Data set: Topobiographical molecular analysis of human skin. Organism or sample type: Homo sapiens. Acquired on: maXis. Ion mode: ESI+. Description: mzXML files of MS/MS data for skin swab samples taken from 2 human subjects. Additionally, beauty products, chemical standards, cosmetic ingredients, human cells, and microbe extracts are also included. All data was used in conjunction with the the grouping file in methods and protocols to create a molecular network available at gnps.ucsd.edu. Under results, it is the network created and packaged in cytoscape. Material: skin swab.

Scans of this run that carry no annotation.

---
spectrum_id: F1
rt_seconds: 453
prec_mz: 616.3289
mz_values: [97.102, 105.032, 107.087, 111.043, 123.047, 159.115, 171.097, 177.088, 183.207, 228.133, 315.296, 329.690, 338.141, 365.136, 375.353, 377.195, 378.201, 379.195, 405.250, 453.316, 455.350, 476.163, 531.328, 573.397, 599.331, 600.327, 601.342, 612.524]
intensity_values: [7, 14, 8, 6, 7, 7, 6, 17, 7, 7, 8, 7, 6, 8, 6, 100, 20, 8, 15, 7, 6, 7, 7, 10, 25, 10, 9, 8]

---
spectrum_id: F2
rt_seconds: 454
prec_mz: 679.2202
mz_values: [337.104, 338.104, 339.109, 365.133, 366.135, 367.137]
intensity_values: [50, 14, 5, 100, 29, 5]

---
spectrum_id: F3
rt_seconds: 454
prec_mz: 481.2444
mz_values: [98.074, 112.046, 133.089, 141.112, 173.150, 177.112, 185.115, 213.110, 223.086, 236.120, 239.148, 309.274, 310.280, 316.292, 337.213, 340.709, 341.118, 353.267, 416.214, 421.132, 426.346, 428.315, 443.310, 461.350, 461.382, 465.379, 466.383, 479.344]
intensity_values: [68, 49, 51, 43, 49, 45, 40, 40, 45, 40, 53, 100, 45, 43, 40, 51, 68, 57, 43, 40, 43, 43, 47, 83, 43, 49, 47, 43]

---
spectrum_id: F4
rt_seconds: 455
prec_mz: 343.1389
mz_values: [105.032, 106.033, 163.073, 164.075, 201.165, 214.016, 247.193, 307.180, 320.069, 341.271]
intensity_values: [48, 6, 100, 11, 4, 4, 5, 5, 5, 7]

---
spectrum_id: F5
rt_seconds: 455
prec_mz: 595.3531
mz_values: [97.061, 123.080, 141.110, 175.134, 177.086, 207.053, 253.184, 283.143, 292.838, 313.276, 343.266, 378.325, 405.335, 409.066, 411.103, 432.252, 455.287, 460.225, 469.234, 494.312, 543.403, 544.460, 547.298, 558.278, 576.143, 576.792, 577.385, 578.345]
intensity_values: [81, 100, 85, 81, 96, 85, 88, 65, 77, 73, 73, 81, 77, 96, 73, 85, 73, 77, 73, 88, 73, 92, 73, 85, 81, 73, 85, 77]

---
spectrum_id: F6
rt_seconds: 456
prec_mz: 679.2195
mz_values: [337.104, 338.105, 365.134, 366.135, 595.379, 676.465]
intensity_values: [68, 15, 100, 31, 5, 5]

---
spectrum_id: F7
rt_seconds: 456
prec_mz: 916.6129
mz_values: [133.084, 168.004, 175.105, 177.091, 200.860, 238.956, 245.927, 247.928, 248.917, 250.934, 270.918, 299.919, 309.277, 310.278, 319.932, 321.927, 330.959, 341.930, 413.939, 453.948, 454.930, 471.965, 481.263, 545.949, 565.960, 677.973, 789.988, 899.629]
intensity_values: [13, 10, 10, 10, 10, 14, 15, 15, 11, 10, 10, 16, 100, 22, 12, 34, 14, 15, 12, 19, 15, 10, 13, 14, 50, 57, 63, 19]

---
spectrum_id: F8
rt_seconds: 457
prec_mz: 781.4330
mz_values: [111.045, 129.051, 233.030, 251.045, 252.062, 261.103, 280.941, 281.185, 288.999, 295.231, 337.103, 341.281, 365.143, 369.143, 391.200, 399.218, 414.403, 469.260, 495.307, 549.347, 570.253, 655.337, 663.087, 709.414, 743.427, 777.520, 778.481, 779.524]
intensity_values: [37, 37, 32, 100, 44, 37, 32, 39, 32, 36, 31, 37, 40, 45, 73, 32, 31, 34, 37, 37, 34, 40, 37, 34, 32, 45, 34, 39]

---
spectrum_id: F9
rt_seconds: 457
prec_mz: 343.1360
mz_values: [101.949, 105.032, 113.135, 119.044, 123.080, 150.942, 163.073, 164.077, 165.076, 165.153, 229.137, 268.906, 284.012, 327.076, 330.688, 334.702]
intensity_values: [5, 42, 7, 6, 7, 5, 100, 26, 5, 5, 6, 5, 5, 5, 5, 6]

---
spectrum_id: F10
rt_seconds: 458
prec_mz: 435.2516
mz_values: [101.058, 105.033, 106.036, 111.042, 112.997, 113.048, 123.043, 129.052, 133.087, 136.995, 140.073, 155.012, 156.849, 177.090, 178.092, 195.103, 215.024, 242.186, 251.041, 269.056, 270.238, 295.173, 313.238, 365.135, 373.760, 387.049, 417.781, 433.291]
intensity_values: [6, 29, 10, 5, 5, 5, 9, 15, 5, 9, 5, 7, 4, 100, 17, 5, 5, 5, 10, 6, 5, 5, 5, 5, 6, 5, 5, 6]

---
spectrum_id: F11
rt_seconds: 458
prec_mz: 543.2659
mz_values: [107.048, 127.170, 135.077, 145.120, 160.987, 187.049, 200.171, 231.052, 251.043, 260.057, 337.102, 337.147, 385.118, 386.124, 387.125, 395.287, 395.721, 431.956, 457.248, 457.295, 481.480, 507.501, 523.415, 525.269, 527.377, 529.362, 540.334, 541.282]
intensity_values: [79, 42, 47, 32, 29, 30, 27, 27, 29, 29, 100, 34, 85, 44, 29, 29, 30, 37, 48, 34, 33, 30, 29, 45, 67, 32, 34, 40]

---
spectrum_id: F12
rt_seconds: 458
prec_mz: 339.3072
mz_values: [91.052, 107.082, 109.098, 111.113, 120.847, 124.119, 125.093, 127.147, 139.113, 149.128, 153.124, 157.122, 167.142, 171.138, 177.160, 185.153, 186.136, 195.174, 207.207, 220.882, 223.201, 227.197, 301.215, 303.305, 321.312, 322.318, 331.224, 337.102]
intensity_values: [4, 7, 5, 5, 5, 6, 8, 4, 6, 9, 6, 5, 5, 4, 5, 6, 4, 6, 4, 4, 6, 5, 4, 17, 13, 7, 5, 100]

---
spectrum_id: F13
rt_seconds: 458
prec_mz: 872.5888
mz_values: [130.994, 163.071, 175.089, 177.111, 237.157, 253.162, 275.945, 309.275, 309.340, 310.277, 353.313, 401.262, 410.958, 417.184, 430.119, 438.270, 457.244, 481.275, 483.341, 503.401, 516.768, 557.344, 591.433, 633.370, 757.380, 855.606, 856.622, 870.611]
intensity_values: [8, 12, 8, 9, 8, 8, 8, 100, 9, 37, 10, 8, 9, 8, 8, 10, 8, 10, 8, 8, 11, 8, 8, 8, 9, 17, 9, 8]

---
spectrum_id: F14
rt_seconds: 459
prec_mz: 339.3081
mz_values: [163.075, 257.248, 303.300, 321.314, 337.102]
intensity_values: [4, 4, 4, 5, 100]

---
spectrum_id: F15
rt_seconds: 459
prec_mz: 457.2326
mz_values: [105.031, 123.115, 124.115, 130.072, 144.849, 145.100, 145.120, 149.025, 149.057, 170.116, 175.013, 176.019, 220.950, 264.067, 305.193, 314.664, 319.126, 331.252, 373.195, 406.304, 411.966, 413.183, 414.186, 415.292, 416.198, 427.357, 455.184, 455.345]
intensity_values: [26, 23, 23, 28, 23, 27, 23, 75, 23, 25, 25, 26, 23, 23, 26, 24, 62, 26, 26, 24, 25, 100, 23, 40, 35, 34, 38, 51]

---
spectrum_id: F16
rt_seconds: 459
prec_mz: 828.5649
mz_values: [89.059, 92.984, 95.085, 123.115, 125.129, 133.079, 177.118, 178.114, 185.077, 223.145, 227.197, 251.044, 271.891, 275.206, 307.155, 308.187, 309.275, 310.279, 365.130, 427.196, 513.234, 515.228, 637.339, 811.569, 812.579, 825.459, 825.579, 825.960]
intensity_values: [7, 7, 7, 7, 7, 7, 8, 8, 7, 7, 7, 16, 8, 8, 7, 8, 100, 29, 10, 15, 11, 8, 8, 13, 14, 9, 9, 9]

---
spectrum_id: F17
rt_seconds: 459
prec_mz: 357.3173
mz_values: [105.032, 109.100, 111.081, 163.074, 223.202, 266.272, 303.234, 303.298, 303.740, 313.198, 321.310, 355.271]
intensity_values: [31, 4, 4, 100, 7, 4, 5, 9, 4, 11, 7, 10]

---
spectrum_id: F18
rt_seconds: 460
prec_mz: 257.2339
mz_values: [89.057, 95.085, 97.071, 101.058, 103.073, 111.082, 111.112, 117.090, 125.097, 125.130, 135.114, 139.107, 140.118, 149.130, 153.124, 157.118, 163.072, 163.149, 173.152, 174.154, 181.155, 186.006, 187.165, 195.169, 199.165, 213.177, 215.195, 219.210]
intensity_values: [49, 24, 24, 29, 60, 41, 37, 100, 44, 46, 55, 31, 27, 43, 45, 49, 68, 27, 39, 28, 46, 26, 39, 31, 34, 27, 36, 37]

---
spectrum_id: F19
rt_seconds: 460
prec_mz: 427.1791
mz_values: [121.097, 133.048, 193.152, 195.070, 221.048, 226.012, 252.050, 252.091, 257.250, 273.026, 274.030, 287.234, 291.036, 313.200, 331.217, 332.229, 333.211, 374.318, 394.359, 395.132, 399.110, 403.128, 409.335, 410.328, 411.352, 425.198, 425.288, 425.343]
intensity_values: [12, 13, 14, 14, 14, 13, 10, 14, 25, 100, 44, 14, 11, 11, 14, 10, 14, 13, 12, 13, 13, 11, 11, 13, 20, 12, 14, 22]

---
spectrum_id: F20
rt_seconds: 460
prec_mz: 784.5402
mz_values: [99.043, 175.128, 177.120, 251.044, 252.050, 261.106, 293.216, 295.209, 309.276, 310.280, 315.833, 324.162, 334.251, 337.101, 353.296, 365.139, 383.276, 399.241, 469.364, 509.266, 525.305, 565.385, 731.538, 767.551, 768.551, 780.420, 781.470, 782.477]
intensity_values: [5, 7, 7, 6, 6, 6, 6, 6, 83, 31, 6, 5, 6, 7, 11, 6, 6, 7, 6, 6, 6, 6, 6, 17, 15, 8, 100, 60]

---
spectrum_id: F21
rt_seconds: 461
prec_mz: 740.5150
mz_values: [111.149, 136.091, 147.166, 159.128, 161.144, 168.155, 177.166, 211.178, 222.219, 232.130, 247.124, 273.339, 279.133, 291.774, 301.317, 309.374, 310.380, 311.387, 336.356, 337.208, 338.214, 436.493, 464.497, 469.848, 485.537, 722.920, 723.750, 724.757]
intensity_values: [8, 10, 9, 8, 9, 11, 8, 8, 16, 8, 8, 8, 9, 11, 8, 100, 55, 14, 9, 66, 29, 8, 9, 12, 9, 10, 25, 14]

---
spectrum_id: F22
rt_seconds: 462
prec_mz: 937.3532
mz_values: [105.096, 111.108, 123.118, 159.196, 177.206, 486.497, 595.545, 610.329, 819.063, 920.696]
intensity_values: [45, 67, 52, 48, 100, 48, 43, 48, 62, 48]

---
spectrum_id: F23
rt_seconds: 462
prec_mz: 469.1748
mz_values: [105.098, 106.101, 111.114, 123.085, 123.121, 139.164, 177.200, 178.203, 183.213, 195.185, 239.203, 257.234, 275.250, 343.290, 345.315, 361.318, 377.428, 379.344, 380.346, 385.355, 400.962, 418.216, 427.470, 439.437, 440.454, 449.655, 450.665, 457.462]
intensity_values: [91, 14, 8, 9, 40, 8, 100, 21, 13, 10, 18, 29, 45, 8, 12, 26, 12, 14, 10, 12, 8, 10, 24, 26, 9, 10, 11, 12]

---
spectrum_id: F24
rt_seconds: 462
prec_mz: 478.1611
mz_values: [105.099, 111.110, 123.118, 124.124, 159.088, 175.099, 177.201, 178.205, 183.216, 201.170, 201.239, 203.102, 205.122, 212.171, 213.176, 235.179, 249.293, 251.180, 255.313, 273.192, 277.190, 309.200, 331.309, 341.296, 379.305, 397.316, 405.298, 459.415]
intensity_values: [26, 10, 17, 6, 5, 6, 100, 11, 12, 5, 6, 7, 5, 6, 6, 5, 6, 6, 5, 6, 6, 6, 6, 7, 7, 9, 6, 6]

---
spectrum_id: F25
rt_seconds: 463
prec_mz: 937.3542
mz_values: [309.232, 337.319, 533.684, 569.751, 585.760, 602.709, 639.321, 793.842, 886.977, 920.643]
intensity_values: [100, 78, 91, 87, 83, 91, 83, 96, 91, 83]

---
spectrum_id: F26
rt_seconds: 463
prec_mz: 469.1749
mz_values: [105.097, 123.121, 155.135, 175.123, 177.199, 178.204, 185.126, 201.241, 205.233, 213.256, 239.207, 252.203, 257.230, 273.201, 275.251, 281.352, 308.330, 361.316, 377.424, 379.343, 421.411, 427.368, 427.474, 428.468, 439.439, 449.670]
intensity_values: [77, 28, 28, 26, 100, 26, 29, 24, 32, 24, 24, 26, 39, 32, 61, 23, 29, 45, 38, 24, 27, 23, 77, 57, 28, 37]

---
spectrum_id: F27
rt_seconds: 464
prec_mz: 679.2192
mz_values: [337.210, 338.210, 339.215, 365.250, 366.253, 367.257]
intensity_values: [55, 18, 4, 100, 26, 6]

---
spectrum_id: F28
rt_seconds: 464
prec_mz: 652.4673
mz_values: [105.065, 133.138, 196.127, 309.374, 310.376, 311.383, 337.210, 338.211, 339.215, 365.240, 415.367, 620.615, 635.668, 636.674]
intensity_values: [4, 4, 4, 17, 7, 5, 100, 22, 10, 5, 5, 4, 6, 5]

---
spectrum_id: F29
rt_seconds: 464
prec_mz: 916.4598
mz_values: [105.065, 106.066, 123.082, 177.145, 178.147, 201.171, 248.011, 321.021, 322.037, 337.221, 340.047, 377.312, 432.078, 454.089, 455.069, 545.405, 546.126, 566.147, 577.485, 578.485, 599.462, 656.177, 678.187, 705.576, 745.569, 790.243, 799.633, 899.728]
intensity_values: [49, 9, 21, 100, 11, 8, 12, 7, 12, 9, 9, 50, 7, 8, 8, 16, 10, 15, 27, 10, 9, 10, 32, 10, 12, 32, 10, 8]

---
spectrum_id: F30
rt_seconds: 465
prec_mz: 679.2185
mz_values: [337.103, 338.102, 365.133, 366.137, 367.137, 659.343]
intensity_values: [62, 10, 100, 33, 6, 4]
